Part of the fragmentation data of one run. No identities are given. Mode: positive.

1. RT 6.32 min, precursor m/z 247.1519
83.0182 : 4; 98.0318 : 4; 107.0327 : 10; 120.0553 : 17; 124.0606 : 100; 125.0655 : 8; 148.0636 : 25; 154.0504 : 12
165.0934 : 8

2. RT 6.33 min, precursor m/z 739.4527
194.9859 : 4; 198.9558 : 75; 199.9559 : 4; 216.9687 : 9; 381.2899 : 63; 382.2904 : 13; 423.1784 : 5; 475.2410 : 8
497.2198 : 9; 565.5227 : 9; 644.0035 : 11; 736.4520 : 9; 737.4515 : 6; 739.4505 : 100

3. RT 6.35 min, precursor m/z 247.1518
91.0256 : 4; 120.0543 : 22; 124.0609 : 100; 148.0650 : 24; 149.0711 : 4; 154.0521 : 16; 165.0921 : 8

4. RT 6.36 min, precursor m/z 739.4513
198.9552 : 8; 381.2896 : 100; 382.2938 : 25; 565.5179 : 3; 736.4478 : 6; 737.4448 : 2; 739.4504 : 13

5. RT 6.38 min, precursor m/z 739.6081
194.9818 : 3; 198.9563 : 30; 216.9679 : 5; 287.1799 : 2; 381.2908 : 100; 382.2928 : 23; 383.2969 : 5; 385.2255 : 4
475.2375 : 3; 497.2183 : 3; 565.5185 : 6; 644.0149 : 3; 736.4534 : 6; 737.4445 : 3

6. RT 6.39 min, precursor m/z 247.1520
105.0428 : 4; 107.0333 : 4; 120.0551 : 13; 124.0609 : 100; 148.0631 : 33; 154.0538 : 13; 164.0705 : 4; 165.0898 : 7

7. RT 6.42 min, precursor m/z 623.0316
289.9324 : 7; 331.9436 : 11; 351.9506 : 9; 393.9629 : 21; 413.9711 : 14; 415.9678 : 15; 455.9833 : 19; 457.9795 : 6
475.9890 : 23; 477.9859 : 38; 540.0038 : 100; 541.0076 : 10; 558.0156 : 31; 623.0312 : 98

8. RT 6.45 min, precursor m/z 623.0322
289.9304 : 7; 331.9445 : 11; 351.9518 : 9; 393.9641 : 22; 413.9702 : 13; 415.9658 : 14; 455.9822 : 21; 457.9789 : 6
475.9900 : 22; 477.9853 : 39; 540.0043 : 100; 541.0078 : 11; 558.0154 : 37; 623.0320 : 100

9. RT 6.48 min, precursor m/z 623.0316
289.9308 : 7; 331.9446 : 12; 351.9509 : 9; 393.9635 : 25; 413.9715 : 15; 415.9670 : 13; 455.9834 : 19; 457.9778 : 5
475.9888 : 23; 477.9853 : 38; 540.0045 : 100; 541.0073 : 9; 558.0150 : 35; 623.0317 : 99

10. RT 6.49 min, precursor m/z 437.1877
229.1361 : 6; 437.1897 : 100

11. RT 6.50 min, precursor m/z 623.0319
289.9308 : 7; 331.9446 : 11; 351.9513 : 8; 393.9643 : 27; 413.9705 : 16; 415.9669 : 15; 455.9834 : 21; 457.9782 : 7
475.9897 : 24; 477.9858 : 40; 540.0038 : 100; 541.0035 : 10; 558.0155 : 35; 623.0317 : 99

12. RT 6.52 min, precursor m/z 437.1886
209.0655 : 5; 235.1071 : 7; 435.2633 : 6; 437.1867 : 100

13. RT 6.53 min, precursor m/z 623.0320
289.9319 : 8; 331.9434 : 12; 351.9513 : 7; 393.9635 : 23; 413.9709 : 15; 415.9659 : 13; 455.9835 : 19; 457.9783 : 6
475.9896 : 19; 477.9854 : 39; 540.0043 : 100; 541.0086 : 11; 558.0145 : 33; 623.0320 : 99

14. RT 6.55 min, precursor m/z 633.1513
123.0136 : 1; 194.9859 : 3; 223.0448 : 3; 224.0476 : 2; 225.0425 : 2; 284.9952 : 1; 299.0578 : 3; 355.0596 : 2
356.0578 : 3; 357.0592 : 6; 359.0174 : 2; 361.0179 : 1; 631.3146 : 1; 633.1494 : 100

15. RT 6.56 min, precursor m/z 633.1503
194.9830 : 2; 223.0481 : 2; 224.0474 : 2; 225.0297 : 2; 285.0009 : 2; 285.9977 : 2; 286.9973 : 1; 299.0530 : 1
301.0485 : 2; 303.0056 : 1; 355.0638 : 2; 356.0641 : 2; 357.0576 : 6; 633.1501 : 100

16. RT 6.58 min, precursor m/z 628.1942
223.0468 : 62; 225.0273 : 38; 266.9857 : 18; 284.9975 : 41; 285.9984 : 15; 299.0512 : 46; 300.0524 : 17; 355.0616 : 100
356.0625 : 36; 357.0599 : 20; 359.0205 : 33; 371.0929 : 31; 429.0833 : 14; 625.0353 : 16

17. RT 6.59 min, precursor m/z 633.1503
223.0480 : 4; 225.0265 : 2; 227.0243 : 2; 284.9995 : 2; 286.9925 : 2; 299.0522 : 3; 300.0494 : 2; 301.0477 : 2
302.0453 : 2; 355.0589 : 2; 356.0634 : 2; 357.0588 : 6; 358.0597 : 2; 633.1502 : 100

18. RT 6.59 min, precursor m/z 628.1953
223.0477 : 49; 224.0466 : 12; 225.0280 : 24; 281.0388 : 16; 284.9974 : 50; 285.9993 : 13; 299.0497 : 45; 300.0516 : 13
355.0623 : 100; 356.0627 : 32; 357.0616 : 21; 359.0203 : 26; 371.0915 : 13; 625.0376 : 21

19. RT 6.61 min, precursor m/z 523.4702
67.0207 : 7; 71.0512 : 6; 81.0386 : 9; 95.0551 : 23; 97.0723 : 14; 109.0734 : 13; 123.0910 : 26; 137.1090 : 16
151.1247 : 5; 152.1298 : 6; 207.1907 : 6; 225.2043 : 6; 283.2475 : 5; 523.4711 : 100

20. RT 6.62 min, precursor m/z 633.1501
194.9880 : 9; 223.0465 : 4; 242.8275 : 4; 285.0073 : 4; 285.9943 : 5; 299.0499 : 8; 301.0509 : 8; 355.0613 : 10
356.0641 : 4; 357.0609 : 11; 361.0190 : 4; 630.4324 : 6; 631.4116 : 7; 633.1481 : 100

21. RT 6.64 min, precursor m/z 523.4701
71.0523 : 7; 81.0381 : 10; 83.0529 : 12; 85.0716 : 6; 95.0558 : 40; 96.0592 : 6; 97.0715 : 10; 109.0737 : 25
111.0890 : 6; 123.0906 : 13; 137.1076 : 12; 151.1259 : 5; 283.2556 : 5; 523.4701 : 100

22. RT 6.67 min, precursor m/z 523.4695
71.0517 : 5; 79.0212 : 5; 81.0388 : 16; 83.0543 : 12; 85.0715 : 13; 95.0557 : 45; 97.0710 : 9; 109.0734 : 27
123.0896 : 17; 137.1090 : 18; 151.1245 : 11; 159.0951 : 6; 225.2031 : 8; 523.4695 : 100

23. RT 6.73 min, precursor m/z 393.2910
149.0005 : 100; 150.0026 : 20; 167.0137 : 6; 249.0931 : 5; 391.1894 : 6; 391.2706 : 11; 393.2930 : 64

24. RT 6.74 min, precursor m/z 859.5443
523.4694 : 1; 739.4518 : 2; 740.4574 : 1; 859.5430 : 100

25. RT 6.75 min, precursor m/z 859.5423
739.4459 : 1; 859.5438 : 100

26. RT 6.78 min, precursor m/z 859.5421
194.9847 : 1; 198.9551 : 1; 523.4710 : 1; 739.4556 : 2; 740.4521 : 1; 856.2134 : 1; 859.5438 : 100

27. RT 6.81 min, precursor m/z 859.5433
523.4706 : 1; 739.4501 : 1; 740.4493 : 1; 859.5431 : 100

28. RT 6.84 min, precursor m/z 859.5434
523.4649 : 1; 557.2996 : 1; 697.4929 : 1; 739.4366 : 1; 857.1956 : 1; 857.6108 : 1; 859.5425 : 100

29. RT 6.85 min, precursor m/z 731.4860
187.0415 : 4; 194.9845 : 100; 195.9887 : 5; 537.4840 : 18; 538.4923 : 4; 729.4694 : 2; 731.4871 : 14

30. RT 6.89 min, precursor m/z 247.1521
107.0326 : 9; 120.0548 : 8; 124.0613 : 100; 125.0644 : 6; 148.0635 : 24; 154.0521 : 5; 165.0919 : 13; 206.1177 : 3

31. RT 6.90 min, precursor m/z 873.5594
96.9975 : 1; 194.9868 : 1; 739.4504 : 3; 753.4612 : 1; 871.5504 : 2; 873.5579 : 100

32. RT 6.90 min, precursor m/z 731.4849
187.0408 : 2; 194.9841 : 100; 195.9891 : 5; 537.4860 : 15; 538.4933 : 6; 539.4889 : 2; 559.4653 : 6; 560.4719 : 2
687.4393 : 3; 729.4696 : 2; 731.4814 : 13

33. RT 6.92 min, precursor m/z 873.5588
194.9836 : 1; 739.4521 : 1; 754.4735 : 1; 871.5519 : 1; 873.5594 : 100

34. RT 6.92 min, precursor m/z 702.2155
167.0350 : 13; 194.9843 : 68; 223.0471 : 46; 224.0485 : 16; 225.0278 : 18; 284.9981 : 26; 299.0497 : 48; 341.0092 : 12
355.0601 : 100; 356.0610 : 28; 357.0610 : 19; 359.0202 : 46; 371.0929 : 19; 429.0826 : 23

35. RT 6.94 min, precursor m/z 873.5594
873.5592 : 100

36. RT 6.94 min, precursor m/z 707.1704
97.0714 : 2; 194.9845 : 8; 223.0470 : 3; 299.0501 : 3; 300.0496 : 2; 301.0488 : 3; 355.0620 : 4; 356.0673 : 3
357.0598 : 7; 360.0189 : 3; 361.0148 : 3; 537.4863 : 22; 538.4902 : 7; 707.1705 : 100

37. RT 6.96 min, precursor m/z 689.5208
95.0570 : 20; 109.0007 : 24; 127.0133 : 32; 145.0264 : 54; 194.9836 : 19; 211.1888 : 25; 225.2057 : 20; 285.2301 : 18
355.2390 : 34; 369.2540 : 89; 370.2587 : 26; 387.2659 : 28; 686.4423 : 100; 687.4484 : 32

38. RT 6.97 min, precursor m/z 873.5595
873.5594 : 100

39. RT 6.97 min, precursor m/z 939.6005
219.1560 : 1; 415.1726 : 1; 416.1821 : 1; 523.4637 : 1; 528.3038 : 1; 581.2338 : 1; 661.4186 : 1; 739.4477 : 1
873.5609 : 7; 874.5679 : 3; 875.5649 : 1; 895.5354 : 1; 937.5857 : 5; 939.5995 : 100

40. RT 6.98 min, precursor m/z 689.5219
95.0564 : 21; 127.0139 : 34; 137.1086 : 23; 145.0257 : 69; 207.1926 : 25; 211.1888 : 30; 225.2045 : 24; 285.2300 : 23
355.2395 : 27; 369.2563 : 100; 370.2595 : 30; 387.2658 : 33; 686.4398 : 87; 687.4450 : 24

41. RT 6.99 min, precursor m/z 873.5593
873.5590 : 100

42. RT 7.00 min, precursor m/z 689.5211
84.9971 : 16; 95.0557 : 22; 111.0890 : 17; 123.0910 : 19; 127.0137 : 29; 145.0260 : 45; 211.1884 : 29; 225.2041 : 19
355.2371 : 24; 369.2556 : 73; 370.2590 : 20; 387.2661 : 23; 686.4413 : 100; 687.4442 : 29

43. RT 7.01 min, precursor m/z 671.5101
95.0554 : 17; 109.0749 : 21; 111.0882 : 15; 127.0126 : 25; 211.1888 : 18; 283.2504 : 86; 284.2524 : 29; 285.2314 : 70
299.2483 : 44; 311.2851 : 88; 355.2380 : 35; 369.2571 : 100; 370.2608 : 19; 668.6215 : 32

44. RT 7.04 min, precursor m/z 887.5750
194.9833 : 13; 283.2515 : 1; 523.4744 : 3; 524.4635 : 1; 525.4951 : 1; 717.4671 : 7; 718.4598 : 3; 719.4728 : 2
725.4382 : 1; 739.4521 : 1; 740.4568 : 1; 753.4636 : 1; 885.5567 : 3; 887.5743 : 100

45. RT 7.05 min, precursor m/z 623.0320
289.9324 : 8; 331.9439 : 13; 351.9507 : 9; 393.9638 : 23; 413.9709 : 13; 415.9663 : 14; 455.9835 : 20; 457.9794 : 6
475.9901 : 23; 477.9865 : 41; 540.0043 : 100; 541.0073 : 11; 558.0154 : 35; 623.0317 : 99

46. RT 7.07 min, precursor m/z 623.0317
289.9325 : 7; 331.9447 : 13; 351.9520 : 10; 393.9641 : 23; 413.9706 : 14; 415.9674 : 13; 455.9828 : 21; 457.9802 : 8
475.9906 : 24; 477.9857 : 43; 540.0045 : 100; 541.0046 : 10; 558.0143 : 32; 623.0318 : 92

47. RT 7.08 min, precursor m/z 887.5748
194.9841 : 2; 523.4694 : 1; 717.4645 : 1; 718.4728 : 1; 887.5755 : 100

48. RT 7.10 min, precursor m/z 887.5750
194.9840 : 1; 887.5750 : 100

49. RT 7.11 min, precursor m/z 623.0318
289.9305 : 6; 331.9452 : 11; 351.9505 : 8; 393.9643 : 22; 413.9725 : 13; 415.9656 : 18; 455.9828 : 20; 457.9799 : 6
475.9901 : 23; 477.9859 : 39; 540.0041 : 97; 541.0063 : 11; 558.0156 : 33; 623.0320 : 100

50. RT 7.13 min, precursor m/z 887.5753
194.9833 : 1; 887.5746 : 100

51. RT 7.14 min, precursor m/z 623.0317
289.9308 : 6; 331.9455 : 10; 351.9516 : 9; 393.9644 : 21; 413.9698 : 13; 415.9665 : 11; 455.9836 : 20; 457.9792 : 5
475.9904 : 21; 477.9849 : 37; 540.0038 : 100; 541.0054 : 10; 558.0148 : 31; 623.0319 : 100

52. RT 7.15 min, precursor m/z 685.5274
109.0002 : 20; 109.0726 : 16; 111.0882 : 11; 123.0908 : 16; 127.0129 : 15; 137.1062 : 12; 183.0461 : 14; 299.2474 : 85
300.2489 : 18; 327.2438 : 12; 369.2557 : 100; 370.2568 : 27; 510.4617 : 17; 523.4638 : 11

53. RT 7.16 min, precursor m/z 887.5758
194.9843 : 2; 717.4671 : 1; 887.5748 : 100

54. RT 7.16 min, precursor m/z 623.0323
289.9302 : 6; 331.9442 : 11; 351.9525 : 8; 393.9642 : 21; 413.9704 : 12; 415.9658 : 14; 455.9842 : 18; 457.9807 : 6
475.9909 : 19; 477.9861 : 40; 540.0038 : 100; 541.0076 : 11; 558.0161 : 31; 623.0325 : 97

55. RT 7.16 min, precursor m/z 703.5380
84.9971 : 19; 95.0558 : 18; 109.0735 : 17; 111.0895 : 20; 127.0137 : 28; 137.1081 : 20; 145.0261 : 53; 194.9840 : 52
207.1942 : 21; 225.2051 : 23; 299.2461 : 30; 369.2559 : 100; 370.2586 : 31; 387.2672 : 34

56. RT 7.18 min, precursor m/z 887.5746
194.9843 : 1; 887.5742 : 100

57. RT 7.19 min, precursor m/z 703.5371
95.0564 : 17; 109.0005 : 18; 111.0899 : 16; 123.0908 : 18; 127.0134 : 29; 145.0261 : 50; 151.1253 : 14; 194.9842 : 36
207.1929 : 16; 225.2053 : 24; 299.2458 : 26; 369.2555 : 100; 370.2582 : 27; 387.2665 : 28

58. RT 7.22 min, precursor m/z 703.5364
109.0733 : 11; 111.0891 : 10; 123.0905 : 11; 127.0138 : 17; 137.1076 : 12; 145.0266 : 24; 194.9845 : 100; 225.2052 : 10
299.2466 : 16; 369.2556 : 48; 370.2594 : 14; 387.2665 : 11; 509.4535 : 17; 551.3250 : 10

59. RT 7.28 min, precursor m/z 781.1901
122.0706 : 5; 223.0468 : 6; 284.9967 : 6; 299.0518 : 10; 301.0494 : 4; 355.0602 : 20; 356.0623 : 10; 357.0607 : 17
359.0200 : 7; 360.0202 : 5; 361.0188 : 5; 371.0920 : 6; 373.0890 : 6; 781.1920 : 100

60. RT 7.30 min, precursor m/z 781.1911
105.0416 : 12; 122.0706 : 11; 284.9956 : 9; 299.0529 : 13; 301.0508 : 8; 355.0621 : 17; 356.0598 : 12; 357.0601 : 18
359.0219 : 7; 361.0209 : 7; 429.0885 : 7; 495.2672 : 8; 607.3888 : 8; 781.1897 : 100

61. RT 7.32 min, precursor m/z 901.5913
194.9845 : 2; 731.4857 : 1; 739.4504 : 1; 901.5902 : 100

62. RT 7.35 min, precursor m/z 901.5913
194.9836 : 2; 731.4854 : 1; 732.4923 : 1; 739.4598 : 1; 901.5913 : 100

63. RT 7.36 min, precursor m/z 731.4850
176.9740 : 3; 194.9843 : 100; 195.9863 : 4; 537.4854 : 16; 538.4885 : 8; 559.4691 : 4; 577.4792 : 2; 686.4395 : 7
687.4446 : 29; 688.4437 : 4; 731.4860 : 12

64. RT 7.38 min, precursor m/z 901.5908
194.9828 : 2; 198.9561 : 1; 731.4833 : 1; 739.5421 : 1; 753.4630 : 1; 901.5896 : 100

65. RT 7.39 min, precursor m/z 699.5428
95.0555 : 18; 109.0000 : 21; 109.0748 : 17; 194.9844 : 100; 299.2481 : 17; 311.2872 : 44; 313.2625 : 39; 355.0622 : 18
369.2536 : 58; 509.4518 : 32; 523.4688 : 19; 524.4706 : 50; 525.4789 : 17; 620.5202 : 27

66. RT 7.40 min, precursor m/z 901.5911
194.9838 : 2; 731.4818 : 1; 732.4896 : 1; 739.4565 : 1; 753.4693 : 1; 901.5903 : 100

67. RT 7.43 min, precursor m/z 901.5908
194.9849 : 2; 198.9579 : 1; 537.4861 : 1; 685.4265 : 1; 725.5166 : 1; 731.4903 : 2; 732.4849 : 1; 739.4491 : 2
739.5005 : 1; 740.4542 : 1; 753.4624 : 1; 899.5858 : 1; 901.5903 : 100

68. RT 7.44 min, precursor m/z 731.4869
95.0579 : 3; 109.0734 : 3; 145.0251 : 3; 176.9736 : 4; 194.9841 : 100; 369.2549 : 5; 387.2718 : 4; 537.4841 : 14
538.4875 : 5; 559.4655 : 5; 686.4388 : 4; 687.4423 : 11; 688.4467 : 3; 731.4858 : 12

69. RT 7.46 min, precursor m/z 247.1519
70.0306 : 2; 83.0292 : 3; 98.0301 : 3; 107.0322 : 8; 120.0538 : 4; 124.0610 : 100; 125.0634 : 10; 148.0641 : 25
165.0940 : 7; 189.0956 : 3; 245.1164 : 2

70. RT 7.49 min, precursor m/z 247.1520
83.0287 : 4; 107.0319 : 8; 120.0554 : 7; 124.0611 : 100; 125.0633 : 7; 148.0637 : 24; 154.0516 : 2; 165.0920 : 15

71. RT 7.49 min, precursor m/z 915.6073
388.2680 : 1; 912.6000 : 1; 913.5940 : 1; 915.6060 : 100

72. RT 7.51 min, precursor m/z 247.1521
83.0283 : 2; 107.0325 : 11; 120.0536 : 2; 124.0612 : 100; 125.0655 : 3; 148.0637 : 26; 165.0915 : 9

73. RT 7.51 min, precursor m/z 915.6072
915.1935 : 1; 915.6074 : 100

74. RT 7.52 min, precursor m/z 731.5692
109.0006 : 8; 109.0725 : 8; 111.0892 : 9; 127.0135 : 10; 137.1083 : 7; 145.0270 : 12; 194.9845 : 100; 207.1925 : 8
225.2067 : 12; 327.2801 : 13; 369.2567 : 40; 370.2615 : 10; 387.2671 : 16; 537.4836 : 20

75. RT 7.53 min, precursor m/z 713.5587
95.0552 : 7; 109.0742 : 6; 137.1071 : 5; 183.0455 : 7; 194.9838 : 100; 327.2787 : 22; 369.2568 : 18; 370.2602 : 9
497.2743 : 11; 523.4716 : 24; 524.4741 : 5; 538.4875 : 11; 545.4454 : 5; 711.4980 : 6

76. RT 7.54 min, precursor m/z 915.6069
739.4517 : 1; 753.4629 : 1; 855.2275 : 1; 913.5774 : 1; 915.6063 : 100

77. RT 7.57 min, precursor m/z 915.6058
198.9551 : 1; 753.4577 : 2; 855.2206 : 1; 915.6066 : 100

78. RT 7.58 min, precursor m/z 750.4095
198.9561 : 9; 709.3822 : 100; 710.3868 : 45; 711.3819 : 52; 712.3831 : 20; 713.3813 : 3

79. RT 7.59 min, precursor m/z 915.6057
369.2478 : 1; 753.4705 : 1; 915.6068 : 100

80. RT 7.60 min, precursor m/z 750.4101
198.9567 : 6; 579.4547 : 3; 693.3462 : 3; 709.3817 : 100; 710.3860 : 44; 711.3813 : 54; 712.3860 : 15; 713.3882 : 3

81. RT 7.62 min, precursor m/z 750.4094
198.9553 : 7; 579.4601 : 4; 695.3422 : 2; 709.3828 : 100; 710.3837 : 49; 711.3800 : 54; 712.3866 : 18; 713.3872 : 3

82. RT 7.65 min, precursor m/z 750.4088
198.9573 : 8; 683.3825 : 2; 709.3819 : 100; 710.3852 : 50; 711.3834 : 57; 712.3834 : 23; 713.3833 : 4

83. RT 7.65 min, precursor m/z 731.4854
95.0562 : 4; 145.0262 : 4; 176.9726 : 3; 194.9848 : 100; 195.9880 : 4; 535.4705 : 4; 537.4845 : 20; 538.4888 : 9
559.4697 : 5; 648.5549 : 11; 649.5568 : 5; 728.0223 : 4; 729.4723 : 3; 731.4863 : 9

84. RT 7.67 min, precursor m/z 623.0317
289.9315 : 9; 331.9440 : 15; 351.9512 : 8; 393.9637 : 21; 413.9705 : 14; 415.9657 : 17; 455.9812 : 19; 457.9775 : 5
475.9895 : 23; 477.9855 : 40; 540.0040 : 95; 541.0070 : 12; 558.0144 : 34; 623.0323 : 100

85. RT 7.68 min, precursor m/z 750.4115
198.9565 : 5; 579.4543 : 3; 693.3515 : 2; 709.3817 : 100; 710.3851 : 47; 711.3807 : 46; 712.3815 : 17; 713.3950 : 3

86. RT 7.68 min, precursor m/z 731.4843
81.0385 : 3; 194.9843 : 100; 195.9895 : 3; 196.9901 : 2; 207.1936 : 2; 370.3326 : 2; 535.4672 : 3; 537.4865 : 16
538.4906 : 6; 559.4648 : 4; 648.5530 : 20; 649.5580 : 8; 687.4438 : 3; 731.4851 : 10

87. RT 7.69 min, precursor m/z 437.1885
169.0268 : 5; 184.8670 : 4; 229.1403 : 5; 303.1136 : 12; 437.1866 : 100

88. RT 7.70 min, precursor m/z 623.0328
289.9307 : 7; 331.9446 : 14; 351.9515 : 12; 393.9626 : 20; 413.9709 : 13; 415.9662 : 15; 455.9808 : 18; 457.9784 : 7
475.9877 : 19; 477.9844 : 39; 540.0041 : 100; 541.0061 : 10; 558.0149 : 32; 623.0321 : 96

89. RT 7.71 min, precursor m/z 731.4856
176.9713 : 3; 194.9842 : 100; 195.9856 : 3; 283.2541 : 2; 370.3307 : 4; 537.4854 : 14; 538.4910 : 7; 557.4556 : 2
648.5544 : 35; 649.5561 : 16; 650.5738 : 3; 687.4503 : 2; 729.4709 : 2; 731.4870 : 11

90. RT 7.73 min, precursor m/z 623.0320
269.9246 : 6; 289.9314 : 7; 331.9426 : 10; 351.9533 : 7; 393.9647 : 24; 413.9720 : 19; 415.9672 : 14; 455.9827 : 22
475.9897 : 28; 477.9855 : 38; 540.0046 : 100; 541.0083 : 11; 558.0153 : 35; 623.0313 : 97

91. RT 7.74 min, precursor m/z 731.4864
81.0373 : 2; 97.0723 : 2; 109.0739 : 3; 176.9720 : 4; 194.9844 : 100; 313.2646 : 2; 370.3213 : 5; 537.4865 : 14
538.4985 : 7; 648.5549 : 18; 649.5589 : 14; 728.0085 : 4; 728.5317 : 4; 731.4808 : 15

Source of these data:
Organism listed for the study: Skin microbe isolates
Instrument: impact HD
Study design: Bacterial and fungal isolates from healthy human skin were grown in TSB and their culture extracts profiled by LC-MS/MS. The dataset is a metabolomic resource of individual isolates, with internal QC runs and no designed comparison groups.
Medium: TSB
Material: culture extract of skin isolate
Extract: SPE HLB, 100% MeOH elution
Setting: human skin isolate
Title: Human Skin Microbiome Isolates
Tags: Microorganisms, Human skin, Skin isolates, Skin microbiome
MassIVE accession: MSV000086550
